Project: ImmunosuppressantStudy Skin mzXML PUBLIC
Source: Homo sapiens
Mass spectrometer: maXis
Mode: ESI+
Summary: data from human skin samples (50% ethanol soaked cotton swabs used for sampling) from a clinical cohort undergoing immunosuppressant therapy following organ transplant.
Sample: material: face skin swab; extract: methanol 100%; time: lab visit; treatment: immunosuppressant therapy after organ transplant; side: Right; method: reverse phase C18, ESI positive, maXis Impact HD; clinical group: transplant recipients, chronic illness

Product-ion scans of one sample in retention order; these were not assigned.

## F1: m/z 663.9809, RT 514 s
major (> 50 %):
283.262
moderate (10–50 %):
284.266
minor (≤ 10 %):
661.459 662.468 256.230 311.294 183.108 255.232 177.112 165.089 178.114 133.086 405.218 117.091 239.240 285.271 333.184 351.264

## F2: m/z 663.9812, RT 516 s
major (> 50 %):
283.262
moderate (10–50 %):
284.266
minor (≤ 10 %):
661.460 311.294 662.470 255.227 285.267 333.186 133.084 407.242 377.210 184.076 97.101 239.238 405.228 455.381 95.085 137.093

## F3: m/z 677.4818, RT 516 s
major (> 50 %):
283.263
moderate (10–50 %):
284.266 675.470
minor (≤ 10 %):
311.291 255.230 109.101 418.229 675.955 285.269 417.226 674.471 133.088 319.187 377.211 419.236 281.252 504.373 607.378

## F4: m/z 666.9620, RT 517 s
major (> 50 %):
283.262
moderate (10–50 %):
666.959 284.265
minor (≤ 10 %):
377.213 311.293 663.473 285.269 255.231 421.241 109.100 664.475 312.293 378.225 309.275 595.335 564.322 167.106 123.124

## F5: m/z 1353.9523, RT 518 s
major (> 50 %):
283.262 1353.955
moderate (10–50 %):
284.266
minor (≤ 10 %):
1350.002 1350.992 311.292 285.270 327.287 1351.997 415.344 117.090 255.230 1349.002 1350.871 328.294 459.367 312.296 134.091

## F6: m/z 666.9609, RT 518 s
major (> 50 %):
283.263
moderate (10–50 %):
666.961 284.266
minor (≤ 10 %):
285.269 311.293 377.217 255.229 421.240 333.184 664.473 87.043 312.297 89.059 485.312 416.343 209.115 507.285 499.322

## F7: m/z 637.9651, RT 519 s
major (> 50 %):
283.264 635.451 173.152
moderate (10–50 %):
175.122 636.447 311.295 117.093 311.214 211.091 231.196 429.287 622.422 233.175 621.411 270.124 451.359 602.421 505.332

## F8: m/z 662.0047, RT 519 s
major (> 50 %):
283.263
moderate (10–50 %):
284.266
minor (≤ 10 %):
285.269 311.295 133.086 95.086 659.459 377.215 255.232 405.225 333.187 177.111 239.233

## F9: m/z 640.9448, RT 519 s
major (> 50 %):
640.945
moderate (10–50 %):
283.261
minor (≤ 10 %):
284.268 173.152 97.101 411.362 121.103 311.290 259.128 397.346 377.216 409.343 621.419 385.250 232.201 369.260 211.047 261.150

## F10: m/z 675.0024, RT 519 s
major (> 50 %):
283.262
moderate (10–50 %):
284.265 673.465
minor (≤ 10 %):
311.294 417.221 312.296 255.229 133.089 124.083 347.229 157.122 359.224 671.922 317.168 109.104 483.409 377.221 381.220

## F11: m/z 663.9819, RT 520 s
major (> 50 %):
283.263
moderate (10–50 %):
284.266
minor (≤ 10 %):
285.269 311.295 377.216 661.465 255.232 133.086 95.087

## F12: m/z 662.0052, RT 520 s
major (> 50 %):
283.263
moderate (10–50 %):
284.266
minor (≤ 10 %):
285.270 311.295 239.237 255.232 133.086 281.249 377.213

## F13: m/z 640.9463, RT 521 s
major (> 50 %):
640.946
moderate (10–50 %):
283.262 284.266
minor (≤ 10 %):
173.154 211.092 111.083 117.091 83.084 621.424 173.131 371.237 311.294 231.196 344.226 109.103 291.192 237.226 411.360

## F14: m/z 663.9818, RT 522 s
major (> 50 %):
283.263
moderate (10–50 %):
284.266
minor (≤ 10 %):
285.269 255.231 311.294

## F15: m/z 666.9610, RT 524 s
major (> 50 %):
283.263 666.961
moderate (10–50 %):
284.266
minor (≤ 10 %):
285.268 311.293 377.214 255.231 421.239 333.188 95.087

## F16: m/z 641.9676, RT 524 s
major (> 50 %):
283.263
moderate (10–50 %):
284.266
minor (≤ 10 %):
211.094 640.445 311.294 385.232 333.190 421.241 133.087 255.229 377.216 285.266 401.226 639.454 345.199 99.046 221.140 333.162

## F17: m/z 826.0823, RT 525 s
major (> 50 %):
283.262 311.294
moderate (10–50 %):
297.279 409.328 284.264 823.582 133.090 312.298 377.211 313.299 227.127 298.284 177.111 824.519 309.274
minor (≤ 10 %):
409.299 265.163 421.246

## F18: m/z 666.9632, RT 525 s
major (> 50 %):
283.264 666.962
moderate (10–50 %):
284.267
minor (≤ 10 %):
255.231 285.269 311.295 377.215 421.241 333.187 109.102 239.237 312.297

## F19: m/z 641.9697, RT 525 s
major (> 50 %):
283.263
moderate (10–50 %):
284.266
minor (≤ 10 %):
211.095 285.268 640.452 311.294 255.233 333.182 239.234 133.087 499.326 151.111 409.326 639.460 109.100 421.236 377.218 123.119

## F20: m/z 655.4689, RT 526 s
major (> 50 %):
283.263
moderate (10–50 %):
284.267
minor (≤ 10 %):
367.359 311.294 255.231 312.297 227.125 291.157 399.211 285.269 97.103 95.087 401.228 653.472 256.229 368.360 411.363 421.240

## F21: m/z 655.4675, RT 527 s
major (> 50 %):
283.263
moderate (10–50 %):
284.266 367.355
minor (≤ 10 %):
311.298 368.361 255.231 399.223 233.079 377.211 133.083 256.235 312.300 401.231 117.091 653.447 87.063 329.241 81.069

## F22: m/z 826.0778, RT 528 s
major (> 50 %):
283.264 311.294
moderate (10–50 %):
284.263 297.276 269.247 312.296 227.128 377.211 177.112 421.237 298.276 465.267 333.192 133.085 782.258 221.139
minor (≤ 10 %):
596.323 139.112

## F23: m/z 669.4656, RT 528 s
major (> 50 %):
666.461 666.961 669.465 667.464
moderate (10–50 %):
667.964 283.263
minor (≤ 10 %):
173.154 311.294 411.359 284.267 369.264 417.222 231.193 371.237 167.104 311.218 115.111 391.245

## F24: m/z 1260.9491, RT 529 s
major (> 50 %):
283.264
moderate (10–50 %):
284.266
minor (≤ 10 %):
1260.944 255.233 285.270 327.288 311.294 415.342 133.087 117.093 328.289 281.249 416.343 131.073 177.112

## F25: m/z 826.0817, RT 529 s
major (> 50 %):
311.295 283.264
moderate (10–50 %):
312.298 298.284 125.098 297.275 284.270 781.492 483.364 781.262 269.247 822.505 227.127 823.566 638.465 149.132 824.557 803.533

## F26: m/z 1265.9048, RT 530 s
major (> 50 %):
1265.904 283.263
moderate (10–50 %):
284.266
minor (≤ 10 %):
1262.953 1261.950 285.267 1260.941 371.310 327.292 312.297 311.292 415.339 1263.953 416.345 256.242 1210.493 255.229 328.294

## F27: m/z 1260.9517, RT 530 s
major (> 50 %):
283.263
moderate (10–50 %):
284.267 1260.951
minor (≤ 10 %):
415.341 255.231 311.292 327.288 371.321 285.269 133.088 281.249 89.060 1210.097 416.344 239.237

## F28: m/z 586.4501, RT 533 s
major (> 50 %):
411.360 397.343 301.138
moderate (10–50 %):
412.364 317.170 398.347 318.177 329.204
minor (≤ 10 %):
277.140 529.418 303.152 327.190 331.181 413.374 398.311 143.082 205.160 371.254

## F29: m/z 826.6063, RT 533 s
major (> 50 %):
283.261 311.293
moderate (10–50 %):
312.295 377.212 825.012 284.265 824.540 227.127 415.339 263.202 822.586 267.271 422.241 437.240 823.619
minor (≤ 10 %):
165.165 399.347 823.545

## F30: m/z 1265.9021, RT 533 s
major (> 50 %):
283.262 1265.901
moderate (10–50 %):
284.266 1262.950
minor (≤ 10 %):
285.268 1261.953 311.295 255.231 327.291 312.297 1260.940 1263.950 416.338 328.294 371.315 256.236 373.933 286.267

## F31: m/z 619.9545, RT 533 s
major (> 50 %):
283.262
moderate (10–50 %):
284.266
minor (≤ 10 %):
617.436 285.268 199.168 363.214 255.231 618.442 377.212 109.102 263.165 333.186 540.006 311.294 617.382 239.238 307.181 327.282

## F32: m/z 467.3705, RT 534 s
major (> 50 %):
467.369
moderate (10–50 %):
393.334
minor (≤ 10 %):
394.337 176.158 333.104 407.069 329.151 325.120 452.483 76.922 268.268 335.291 111.079 395.340

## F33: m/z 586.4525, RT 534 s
major (> 50 %):
411.361
moderate (10–50 %):
412.364
minor (≤ 10 %):
329.212 330.212 157.103 397.355 303.157 413.366 393.349 305.165 107.047 413.333 583.444 153.087 301.143 305.135 583.361 253.201

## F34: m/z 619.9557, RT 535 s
major (> 50 %):
283.263
moderate (10–50 %):
284.266
minor (≤ 10 %):
377.215 311.293 285.269 239.238 263.161 95.087 363.218 255.233

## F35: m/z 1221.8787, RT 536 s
major (> 50 %):
283.263 1221.879
moderate (10–50 %):
284.267 1218.931 1217.927
minor (≤ 10 %):
285.271 311.294 1216.921 1219.929 327.289 255.231 328.296 133.086 415.342 281.243 312.297 221.137 284.189

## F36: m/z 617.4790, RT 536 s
major (> 50 %):
283.263
moderate (10–50 %):
284.266
minor (≤ 10 %):
311.296 255.232 377.217 615.584 109.103 209.078 285.266 361.230 333.189 421.241 95.086 312.297

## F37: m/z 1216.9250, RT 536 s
major (> 50 %):
283.264
moderate (10–50 %):
284.267 1216.924
minor (≤ 10 %):
311.295 255.232 415.342 327.290 285.269 133.085 177.113

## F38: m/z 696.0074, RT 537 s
major (> 50 %):
311.294 283.265
moderate (10–50 %):
173.154 312.296 377.217 177.114 231.193 133.087 694.479 174.156 149.095 371.232 421.237
minor (≤ 10 %):
284.267 419.222 235.135 693.512 513.337

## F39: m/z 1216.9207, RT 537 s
major (> 50 %):
283.263
moderate (10–50 %):
284.267 1216.920
minor (≤ 10 %):
311.293 327.290 255.230 415.342 371.314 285.269 281.246

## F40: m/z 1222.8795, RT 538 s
major (> 50 %):
1222.877
moderate (10–50 %):
283.263 284.266
minor (≤ 10 %):
285.269 1218.921 311.292 1217.933 312.298 1219.932 1220.943 255.230 281.257 1167.063 1220.612 1218.748 1166.746 1221.305 256.236

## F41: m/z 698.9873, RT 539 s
major (> 50 %):
698.985
moderate (10–50 %):
311.293 283.262 417.221
minor (≤ 10 %):
173.153 377.212 284.268 177.110 622.931 231.193 166.089 311.216 117.092 189.111 513.332 312.300 227.126 427.304

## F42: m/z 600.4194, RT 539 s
major (> 50 %):
317.171
moderate (10–50 %):
600.420 283.262 318.176 284.266
minor (≤ 10 %):
109.101 343.185 311.294 315.157 319.174 345.202 343.228 285.266 175.139 305.171 597.459 317.228 411.360

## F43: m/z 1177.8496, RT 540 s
major (> 50 %):
283.262 1177.850 284.265
moderate (10–50 %):
1173.899 285.268 1174.895
minor (≤ 10 %):
311.292 327.284 312.297 1172.893 255.230 1175.911 177.111 286.272 372.319 328.292 601.448 239.239

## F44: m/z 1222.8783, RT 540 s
major (> 50 %):
1222.875 283.261
moderate (10–50 %):
284.266 311.295 285.267
minor (≤ 10 %):
255.232 312.296 1217.927 1218.912 177.110 1219.929 256.234 284.177 313.300 327.289 87.044 415.338 133.084

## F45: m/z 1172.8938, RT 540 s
major (> 50 %):
283.262
moderate (10–50 %):
284.266 1172.893
minor (≤ 10 %):
327.289 311.294 415.340 255.230 285.270 371.315 133.087 281.247 117.091 328.293

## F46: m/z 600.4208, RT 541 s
major (> 50 %):
600.420 317.172 283.264
moderate (10–50 %):
411.362 284.266 318.175 412.364
minor (≤ 10 %):
345.204 311.296 168.109 315.160 255.232 239.235 347.221 97.104 196.112 377.213 125.068

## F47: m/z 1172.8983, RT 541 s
major (> 50 %):
283.264
moderate (10–50 %):
284.266 1172.896
minor (≤ 10 %):
327.289 311.294 285.270 255.232 415.341 133.086 281.248 371.316

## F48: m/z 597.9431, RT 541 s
major (> 50 %):
283.263
moderate (10–50 %):
411.362 284.266 317.174 412.366
minor (≤ 10 %):
109.102 195.103 95.086 285.268 345.204 255.231 167.105 343.185 117.091 277.181 315.158 485.308 133.102

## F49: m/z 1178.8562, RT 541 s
major (> 50 %):
1178.856
moderate (10–50 %):
283.263 284.266
minor (≤ 10 %):
1174.902 311.294 285.268 1175.897 1173.893 312.297 371.312 177.107 1176.854 1177.337 133.085 87.044 1176.905 177.086 286.272

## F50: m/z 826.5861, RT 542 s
major (> 50 %):
311.295 283.264
moderate (10–50 %):
312.299 309.285 285.266 177.115 823.583 455.288 191.105 111.082 123.122 377.212 133.086 761.508 824.579
minor (≤ 10 %):
135.115 319.191 823.131

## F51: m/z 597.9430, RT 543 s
major (> 50 %):
411.362
moderate (10–50 %):
283.263 412.365 317.173 284.266
minor (≤ 10 %):
195.101 183.102 157.100 413.366 315.155 95.087 255.229 311.298 81.071 295.190 285.270 153.091 377.211

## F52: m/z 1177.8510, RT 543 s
major (> 50 %):
283.263 1177.853
moderate (10–50 %):
284.266
minor (≤ 10 %):
311.292 1173.899 285.269 1174.902 255.231 327.290 312.298 1175.901 1172.891 281.245 256.238 117.094 133.085 415.340 328.294

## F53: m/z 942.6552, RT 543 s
major (> 50 %):
311.295 283.263
moderate (10–50 %):
312.297 284.266 133.086
minor (≤ 10 %):
377.217 939.610 940.610 942.658 177.112 421.240 313.298 333.189 89.060 221.138 309.278 940.177 327.290

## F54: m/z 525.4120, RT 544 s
major (> 50 %):
525.412
moderate (10–50 %):
451.375
minor (≤ 10 %):
452.377 393.338 243.138 522.596 523.602 453.381 394.340 93.074 275.264 367.126 123.120 283.261 411.344 121.102 159.080 95.047

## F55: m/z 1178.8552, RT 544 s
major (> 50 %):
1178.854 283.263
moderate (10–50 %):
284.266
minor (≤ 10 %):
1174.900 311.293 285.268 255.230 1175.902 133.086 286.273 1173.903 415.345 313.297 312.294 256.235 1176.909 281.245 327.293

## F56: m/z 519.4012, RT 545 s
major (> 50 %):
263.161
moderate (10–50 %):
264.166 519.399
minor (≤ 10 %):
115.077 517.334 174.068 81.071 127.145 516.375 351.174 131.087 277.134 283.154 117.090 125.099 145.095 151.080 163.112

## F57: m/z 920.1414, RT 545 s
major (> 50 %):
283.263 311.294
moderate (10–50 %):
312.297 284.266
minor (≤ 10 %):
133.087 377.214 920.143 177.113 285.270 421.236 313.302 917.660 188.105 221.141 415.346 471.290 375.195 117.090

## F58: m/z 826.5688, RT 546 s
major (> 50 %):
311.294 283.263
moderate (10–50 %):
826.572 312.296 421.239 284.264 283.180
minor (≤ 10 %):
259.136 333.190 377.214 307.177 814.492 823.913 517.291 823.554 824.567 133.086 387.244

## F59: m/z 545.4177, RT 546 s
major (> 50 %):
233.115 263.163 545.416
moderate (10–50 %):
234.119 261.143 264.164
minor (≤ 10 %):
251.123 221.114 235.168 233.181 252.132 101.061 147.103 109.074 138.089 233.014 415.337 161.134

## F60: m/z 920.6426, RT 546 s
major (> 50 %):
283.263 311.295
moderate (10–50 %):
284.266 312.298
minor (≤ 10 %):
133.086 920.641 377.216 177.113 117.091 917.662 421.243 918.175 327.287 355.318 918.653 333.190 89.061 551.296

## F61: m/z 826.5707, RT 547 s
major (> 50 %):
311.294
moderate (10–50 %):
312.296 826.572 283.263 377.212
minor (≤ 10 %):
823.557 421.238 313.303 333.188 284.266 823.295 571.368 824.560 824.500 471.304 717.482 473.297 699.372

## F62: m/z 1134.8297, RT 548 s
major (> 50 %):
1134.829
moderate (10–50 %):
283.263 284.266
minor (≤ 10 %):
1130.877 285.269 1131.875 133.086 1129.873 328.293 1132.889 312.296 311.296 1132.425 239.233 1133.137 256.235 327.288 286.272

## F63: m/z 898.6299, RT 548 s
major (> 50 %):
283.263 311.294
moderate (10–50 %):
284.266 312.298
minor (≤ 10 %):
898.631 133.086 377.214 177.112 285.269 267.268 896.155 421.239 313.299 896.653 117.092 333.189 221.139 239.237

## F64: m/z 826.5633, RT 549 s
major (> 50 %):
311.293
moderate (10–50 %):
312.296 283.263 826.570 177.111 421.239
minor (≤ 10 %):
284.266 309.279 133.084 824.546 377.217 333.190 824.101 824.975 313.294 822.895 824.232 183.102

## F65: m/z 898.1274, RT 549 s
major (> 50 %):
283.263 311.294
moderate (10–50 %):
312.298 284.266
minor (≤ 10 %):
898.126 377.212 133.086 177.113 421.238 895.645 896.149 87.044 313.300 285.268 333.186 117.091 239.234 188.106

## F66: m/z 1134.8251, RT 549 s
major (> 50 %):
1134.826
moderate (10–50 %):
283.263 284.265
minor (≤ 10 %):
1130.871 1131.876 285.269 311.289 312.295 327.285 1129.865 1132.888 255.233 133.088 900.609 415.341 177.112 219.122 239.244

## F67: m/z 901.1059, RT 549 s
major (> 50 %):
283.262 311.293 901.107
moderate (10–50 %):
312.297 284.265 898.625 899.131
minor (≤ 10 %):
87.044 898.126 377.217 313.301 421.238 133.086 333.186 203.128 89.062 117.090 135.118

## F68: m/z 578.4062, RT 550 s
major (> 50 %):
283.264 578.403 284.265
moderate (10–50 %):
310.305 513.338 284.235 311.288 576.439 255.228 169.031 107.086 95.082 115.074 120.087 284.293 134.109
minor (≤ 10 %):
464.400 238.013

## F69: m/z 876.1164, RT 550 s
major (> 50 %):
311.294 283.263
moderate (10–50 %):
312.297 284.266
minor (≤ 10 %):
876.116 873.633 133.087 313.300 421.238 177.112 377.213 285.270 333.189 309.277 89.061 872.576 874.143 327.288

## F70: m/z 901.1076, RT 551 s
major (> 50 %):
311.294 283.263 901.107
moderate (10–50 %):
312.298 284.266 898.633 899.127
minor (≤ 10 %):
377.214 87.045 133.086 421.239 203.128 313.301 898.124 177.112 897.592 200.121 333.190

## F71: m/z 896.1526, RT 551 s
major (> 50 %):
311.294 283.263
moderate (10–50 %):
312.297 284.266
minor (≤ 10 %):
377.212 421.240 133.085 285.269 87.046 177.111 203.127 313.299 896.152 175.096 267.265 471.291 333.189 239.238

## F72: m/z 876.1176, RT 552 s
major (> 50 %):
311.295 283.263
moderate (10–50 %):
312.298 284.267
minor (≤ 10 %):
876.113 377.214 133.086 873.635 333.188 313.302 421.242 177.113 285.269 355.320 874.137 309.277 239.238 267.270

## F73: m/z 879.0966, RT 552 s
major (> 50 %):
879.096 311.294 283.263
moderate (10–50 %):
312.297 284.267 876.619
minor (≤ 10 %):
876.112 377.216 877.119 313.300 333.191 421.240 285.268 355.320 89.061 513.336 289.162 95.086

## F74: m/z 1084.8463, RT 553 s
major (> 50 %):
283.264
moderate (10–50 %):
284.267 1084.842
minor (≤ 10 %):
255.232 285.268 311.295 327.288 415.341 133.088 371.315
